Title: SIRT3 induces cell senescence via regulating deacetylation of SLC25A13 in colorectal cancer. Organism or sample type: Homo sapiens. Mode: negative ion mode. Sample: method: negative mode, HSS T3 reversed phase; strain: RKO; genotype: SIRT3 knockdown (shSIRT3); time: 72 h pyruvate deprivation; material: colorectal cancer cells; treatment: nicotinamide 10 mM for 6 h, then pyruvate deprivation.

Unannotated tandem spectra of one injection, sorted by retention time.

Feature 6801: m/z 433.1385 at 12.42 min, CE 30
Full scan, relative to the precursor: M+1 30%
mass/charge    height
209.0189       72
210.0222       4
311.0663       16
433.1388       100

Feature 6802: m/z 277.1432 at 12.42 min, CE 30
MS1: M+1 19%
mass/charge    height
121.0276       100
122.0307       5
205.1582       12
233.1531       10
277.1433       50

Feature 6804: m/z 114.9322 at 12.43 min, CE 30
mass/charge    height
99.9239        100
114.9321       12

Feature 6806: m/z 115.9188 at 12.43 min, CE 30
mass/charge    height
73.0275        1
99.9239        20
100.9242       2
115.9188       100

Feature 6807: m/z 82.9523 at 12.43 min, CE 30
mass/charge    height
66.9574        4
82.9522        100

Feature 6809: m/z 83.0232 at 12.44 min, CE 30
mass/charge    height
66.9574        53
83.0232        100

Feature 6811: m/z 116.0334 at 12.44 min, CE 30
mass/charge    height
73.0277        5
99.9239        100
100.9240       7

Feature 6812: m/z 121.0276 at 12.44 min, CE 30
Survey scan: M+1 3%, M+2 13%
mass/charge    height
66.0330        1
67.0283        1
94.0279        18
121.0276       100

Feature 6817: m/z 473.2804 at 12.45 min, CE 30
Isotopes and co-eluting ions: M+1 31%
mass/charge    height
205.1583       1
473.2806       100

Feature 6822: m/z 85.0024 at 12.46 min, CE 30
mass/charge    height
68.9545        100
85.0025        83

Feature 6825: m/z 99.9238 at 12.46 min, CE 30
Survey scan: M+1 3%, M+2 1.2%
mass/charge    height
96.8322        1
96.8389        2
99.9239        100

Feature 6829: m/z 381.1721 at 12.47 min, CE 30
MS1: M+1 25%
mass/charge    height
99.9239        40
100.9318       6
115.9188       20
116.9266       74
117.9268       5
369.1719       4
381.1724       100

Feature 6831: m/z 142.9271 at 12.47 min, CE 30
mass/charge    height
71.0429        5
78.9169        8
86.0776        5
98.9372        22
99.0432        6
99.9239        5
100.0749       10
113.9244       100
116.0233       19

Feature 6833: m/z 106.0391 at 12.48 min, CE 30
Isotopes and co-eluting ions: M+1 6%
mass/charge    height
64.0175        12
65.0127        30
69.1228        2
69.1266        1
106.0392       100

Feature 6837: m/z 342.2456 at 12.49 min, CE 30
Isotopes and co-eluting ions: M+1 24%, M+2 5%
mass/charge    height
59.0122        9
168.1221       10
223.0900       10
298.2497       13
315.2523       39
342.2459       100

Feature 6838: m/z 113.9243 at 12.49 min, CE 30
mass/charge    height
68.0323        2
97.9294        22
113.9244       100

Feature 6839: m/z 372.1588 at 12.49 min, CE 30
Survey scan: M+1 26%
mass/charge    height
151.0254       1
165.0414       9
166.0466       1
197.0314       4
250.0860       1
266.0809       1
267.0889       10
268.0925       2
299.0783       3
372.1588       100

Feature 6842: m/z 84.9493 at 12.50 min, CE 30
mass/charge    height
68.9545        4
84.9493        100

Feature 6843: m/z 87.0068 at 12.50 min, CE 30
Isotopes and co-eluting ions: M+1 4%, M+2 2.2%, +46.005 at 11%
mass/charge    height
55.0656        2
59.0120        3
79.0534        2
87.0069        100

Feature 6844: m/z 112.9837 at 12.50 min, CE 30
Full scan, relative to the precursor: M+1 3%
mass/charge    height
68.9939        43
97.9294        100

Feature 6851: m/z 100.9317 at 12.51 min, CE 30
mass/charge    height
99.9239        42
100.9024       1
100.9241       15
100.9316       100

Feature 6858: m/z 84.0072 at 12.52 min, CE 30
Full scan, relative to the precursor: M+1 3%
mass/charge    height
68.9545        100

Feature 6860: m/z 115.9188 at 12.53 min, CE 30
mass/charge    height
73.0277        1
99.9239        19
100.9240       2
115.9189       100

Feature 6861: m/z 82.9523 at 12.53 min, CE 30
mass/charge    height
66.9574        4
82.9523        100

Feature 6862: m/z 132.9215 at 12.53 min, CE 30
mass/charge    height
100.9317       8
115.9188       100
116.9189       13
132.9216       11

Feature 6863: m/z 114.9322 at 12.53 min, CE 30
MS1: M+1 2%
mass/charge    height
99.9239        100
114.9322       13

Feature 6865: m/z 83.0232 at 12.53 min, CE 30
mass/charge    height
66.9574        100
83.0232        68

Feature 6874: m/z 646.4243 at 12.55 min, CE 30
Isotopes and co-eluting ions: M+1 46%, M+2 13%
mass/charge    height
99.9239        71
115.9189       5
116.9265       4
281.2473       32
282.2509       4
364.1697       86
365.1718       16
397.1667       6
646.4244       100

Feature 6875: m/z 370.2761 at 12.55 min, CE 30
mass/charge    height
125.0952       6
171.1009       100
172.1045       6
182.1165       28
185.1156       12
293.2118       10
297.2421       98
298.2463       16
306.2427       10
311.2213       69
312.2254       9
323.2574       8
340.2491       7

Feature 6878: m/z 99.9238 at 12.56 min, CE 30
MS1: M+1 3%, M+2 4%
mass/charge    height
99.9239        100
100.0024       1

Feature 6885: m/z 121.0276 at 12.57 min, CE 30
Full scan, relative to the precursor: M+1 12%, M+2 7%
mass/charge    height
66.0331        1
67.0283        2
79.0282        2
94.0280        19
108.0198       1
121.0276       100

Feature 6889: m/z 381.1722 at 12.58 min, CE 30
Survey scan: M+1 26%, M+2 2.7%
mass/charge    height
84.9368        4
99.9239        38
100.9317       10
115.9188       17
116.9267       73
117.9268       5
369.1724       4
381.1724       100

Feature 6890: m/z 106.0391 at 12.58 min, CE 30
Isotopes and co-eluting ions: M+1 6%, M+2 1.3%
mass/charge    height
64.0175        10
65.0127        30
68.1551        2
106.0392       100

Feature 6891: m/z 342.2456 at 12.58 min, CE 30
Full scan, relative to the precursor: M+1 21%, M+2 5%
mass/charge    height
63.9604        16
155.0554       13
266.8283       13
297.2820       22
315.2520       31
342.2460       100

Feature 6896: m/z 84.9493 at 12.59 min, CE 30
mass/charge    height
68.9545        4
84.9493        100

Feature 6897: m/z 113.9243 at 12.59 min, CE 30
mass/charge    height
97.9294        20
113.9244       100

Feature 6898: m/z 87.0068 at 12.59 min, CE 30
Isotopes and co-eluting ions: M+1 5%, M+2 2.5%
mass/charge    height
59.0120        3
69.7114        6
81.5850        2
87.0069        100

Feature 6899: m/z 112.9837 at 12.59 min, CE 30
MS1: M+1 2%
mass/charge    height
67.9416        14
68.9940        79
69.0328        6
85.0277        6
97.9294        100
112.9838       5

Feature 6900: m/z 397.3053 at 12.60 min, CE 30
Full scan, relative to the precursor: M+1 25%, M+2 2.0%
mass/charge    height
115.9189       3
130.0855       52
143.1171       60
144.1204       3
187.1072       5
226.2164       3
266.2112       7
353.3158       14
397.3053       100

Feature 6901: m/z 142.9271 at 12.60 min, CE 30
mass/charge    height
51.0066        6
65.0125        7
71.0116        6
78.9169        12
89.0125        9
98.0591        8
98.9371        13
99.0429        6
100.0751       41
102.0540       12
113.9245       100
116.0231       31
126.0539       6
135.0800       7

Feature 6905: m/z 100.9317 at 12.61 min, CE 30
mass/charge    height
57.0327        1
73.0274        1
99.0134        1
100.9316       100

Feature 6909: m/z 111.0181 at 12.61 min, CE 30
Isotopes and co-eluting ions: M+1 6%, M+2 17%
mass/charge    height
59.0121        15
67.0282        4
68.0123        5
68.0236        1
111.0181       100

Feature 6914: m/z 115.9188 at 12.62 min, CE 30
mass/charge    height
73.0276        1
99.9239        18
100.9242       2
115.9188       100

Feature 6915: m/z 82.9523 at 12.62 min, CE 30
mass/charge    height
66.9574        4
82.9523        100

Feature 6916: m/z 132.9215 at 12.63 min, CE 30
mass/charge    height
100.9317       5
107.0344       5
115.9189       100
116.9190       14
132.9216       10

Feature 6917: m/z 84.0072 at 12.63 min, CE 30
mass/charge    height
52.9597        6
57.9916        5
68.9545        100

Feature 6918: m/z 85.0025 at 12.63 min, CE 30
mass/charge    height
68.9545        80
85.0025        100

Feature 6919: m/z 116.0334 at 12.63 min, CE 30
mass/charge    height
73.0276        10
99.9239        100
100.9239       7

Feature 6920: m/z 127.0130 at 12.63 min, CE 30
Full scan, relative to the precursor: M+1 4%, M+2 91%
mass/charge    height
82.0279        29
84.0438        16
99.0069        5
99.9241        7
127.0129       100

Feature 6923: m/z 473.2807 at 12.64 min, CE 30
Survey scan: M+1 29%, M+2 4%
mass/charge    height
205.1576       1
473.2808       100

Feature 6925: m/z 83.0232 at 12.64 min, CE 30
mass/charge    height
66.9574        35
67.7186        9
83.0232        100

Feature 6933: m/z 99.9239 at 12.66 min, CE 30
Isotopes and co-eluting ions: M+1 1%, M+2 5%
mass/charge    height
57.0328        1
96.8345        4
99.9239        100

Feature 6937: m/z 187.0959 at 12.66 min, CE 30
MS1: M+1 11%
mass/charge    height
59.0117        4
65.0124        5
97.0635        4
121.0495       5
125.0953       100
126.0984       6
145.0498       6
146.0702       10
160.0490       6
169.0844       5
187.0949       80

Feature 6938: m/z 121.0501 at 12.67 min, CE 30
mass/charge    height
66.0330        8
79.0283        7
94.0280        100
108.0197       7
121.0500       33

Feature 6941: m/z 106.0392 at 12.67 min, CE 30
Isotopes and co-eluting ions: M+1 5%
mass/charge    height
64.0175        12
65.0127        17
68.2333        3
96.8352        2
106.0392       100

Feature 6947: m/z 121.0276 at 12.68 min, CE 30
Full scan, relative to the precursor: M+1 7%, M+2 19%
mass/charge    height
66.0331        2
67.0284        1
94.0279        16
108.0196       1
121.0276       100

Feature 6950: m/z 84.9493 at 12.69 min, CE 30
mass/charge    height
68.9545        4
84.9493        100

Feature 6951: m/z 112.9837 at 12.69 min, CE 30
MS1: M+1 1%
mass/charge    height
68.9939        100
69.0326        7
85.0278        9
97.9295        64

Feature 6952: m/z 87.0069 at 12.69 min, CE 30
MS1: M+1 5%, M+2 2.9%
mass/charge    height
58.5418        2
59.0120        5
67.4797        2
69.6864        3
87.0069        100

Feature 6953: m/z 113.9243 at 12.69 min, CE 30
mass/charge    height
59.0119        1
71.0484        1
97.9294        22
113.9244       100

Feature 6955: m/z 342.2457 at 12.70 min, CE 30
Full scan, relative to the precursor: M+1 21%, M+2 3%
mass/charge    height
51.9475        50
130.8409       57
157.0840       60
188.0971       51
261.0455       61
298.2517       65
342.2412       100

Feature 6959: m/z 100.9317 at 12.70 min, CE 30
mass/charge    height
57.0327        1
58.0279        1
73.0274        1
74.0231        1
100.9317       100

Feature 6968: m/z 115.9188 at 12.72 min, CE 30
mass/charge    height
99.9239        22
100.9238       2
115.9188       100

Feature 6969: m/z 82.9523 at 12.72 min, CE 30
mass/charge    height
66.9574        4
82.9523        100

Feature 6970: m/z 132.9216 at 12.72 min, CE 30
mass/charge    height
65.0127        5
100.9318       6
107.0344       11
115.9189       100
116.9189       13
132.9216       9

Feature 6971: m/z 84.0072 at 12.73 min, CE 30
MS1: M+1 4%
mass/charge    height
52.9597        4
57.9916        6
68.9545        100

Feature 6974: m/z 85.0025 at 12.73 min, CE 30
mass/charge    height
68.9545        79
85.0025        100

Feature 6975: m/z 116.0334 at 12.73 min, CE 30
mass/charge    height
73.0277        9
99.9239        100
100.9240       8

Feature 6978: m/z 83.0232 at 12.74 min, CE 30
mass/charge    height
66.9574        33
83.0232        100

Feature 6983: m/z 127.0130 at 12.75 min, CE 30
mass/charge    height
82.0280        29
127.0128       100

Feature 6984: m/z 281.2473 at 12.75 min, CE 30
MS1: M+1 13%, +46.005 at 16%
mass/charge    height
121.0274       2
281.2473       100

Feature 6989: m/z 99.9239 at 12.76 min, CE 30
mass/charge    height
57.0328        1
69.1678        1
99.9239        100

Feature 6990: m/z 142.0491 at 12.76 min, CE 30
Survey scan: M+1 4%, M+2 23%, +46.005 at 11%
mass/charge    height
89.0123        5
90.0083        4
99.0433        9
99.9239        6
113.9243       40
115.0293       4
116.0234       25
142.0491       100

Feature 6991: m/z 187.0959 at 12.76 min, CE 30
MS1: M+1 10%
mass/charge    height
59.0117        4
97.0632        6
121.0491       6
125.0953       100
126.0980       6
145.0490       6
146.0700       12
160.0500       7
161.0443       4
169.0840       5
187.0946       80

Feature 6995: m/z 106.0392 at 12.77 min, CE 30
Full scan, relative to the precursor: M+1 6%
mass/charge    height
64.0175        10
65.0128        19
68.2320        3
106.0392       100

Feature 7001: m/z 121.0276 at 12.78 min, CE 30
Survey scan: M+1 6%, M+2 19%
mass/charge    height
65.9966        1
66.0331        1
67.0283        2
79.0282        2
94.0280        15
121.0276       100

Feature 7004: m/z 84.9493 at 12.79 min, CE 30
mass/charge    height
68.9545        4
84.9493        100

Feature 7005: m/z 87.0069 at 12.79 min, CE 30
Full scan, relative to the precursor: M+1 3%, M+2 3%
mass/charge    height
59.0118        2
69.7095        5
87.0069        100

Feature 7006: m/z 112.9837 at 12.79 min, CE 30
mass/charge    height
68.9939        100
69.0329        8
85.0277        6
97.9294        89
112.9836       5

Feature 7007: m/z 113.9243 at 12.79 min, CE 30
mass/charge    height
59.0120        1
67.9282        2
71.0483        1
97.9295        19
113.9244       100

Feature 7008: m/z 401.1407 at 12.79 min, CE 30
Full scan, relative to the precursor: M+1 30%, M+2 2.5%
mass/charge    height
99.9239        100
100.9241       6
100.9317       10
115.9188       48
116.9266       55
117.9268       4
383.1293       5
397.1107       6
401.1407       41

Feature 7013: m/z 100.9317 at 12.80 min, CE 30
mass/charge    height
57.0327        2
58.0279        1
73.0274        1
74.0229        1
100.9317       100

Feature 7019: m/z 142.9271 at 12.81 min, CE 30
mass/charge    height
51.9553        7
98.9371        9
99.0433        19
100.0746       48
102.0542       17
113.9244       100
116.0232       47
116.0306       9
126.0540       10
129.0313       9

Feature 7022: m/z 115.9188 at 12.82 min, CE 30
mass/charge    height
73.0277        1
99.9239        19
100.9240       2
115.9188       100

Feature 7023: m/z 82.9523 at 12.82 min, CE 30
mass/charge    height
66.9574        4
82.9523        100

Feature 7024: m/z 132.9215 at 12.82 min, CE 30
mass/charge    height
100.9317       5
107.0344       7
115.9188       100
116.9190       14
132.9216       11

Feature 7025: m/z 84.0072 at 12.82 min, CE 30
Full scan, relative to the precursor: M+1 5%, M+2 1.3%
mass/charge    height
52.9596        4
57.9916        13
68.9545        100

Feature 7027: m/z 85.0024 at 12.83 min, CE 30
mass/charge    height
68.9545        76
85.0025        100

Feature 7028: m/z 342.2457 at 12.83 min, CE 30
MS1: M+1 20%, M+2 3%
mass/charge    height
74.0228        75
78.9575        7
104.0331       39
237.2233       9
280.2621       38
294.2421       33
312.2532       100

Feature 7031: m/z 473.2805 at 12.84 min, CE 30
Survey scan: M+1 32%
mass/charge    height
205.1580       1
473.2808       100

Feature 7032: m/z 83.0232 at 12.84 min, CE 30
mass/charge    height
66.9574        34
83.0232        100
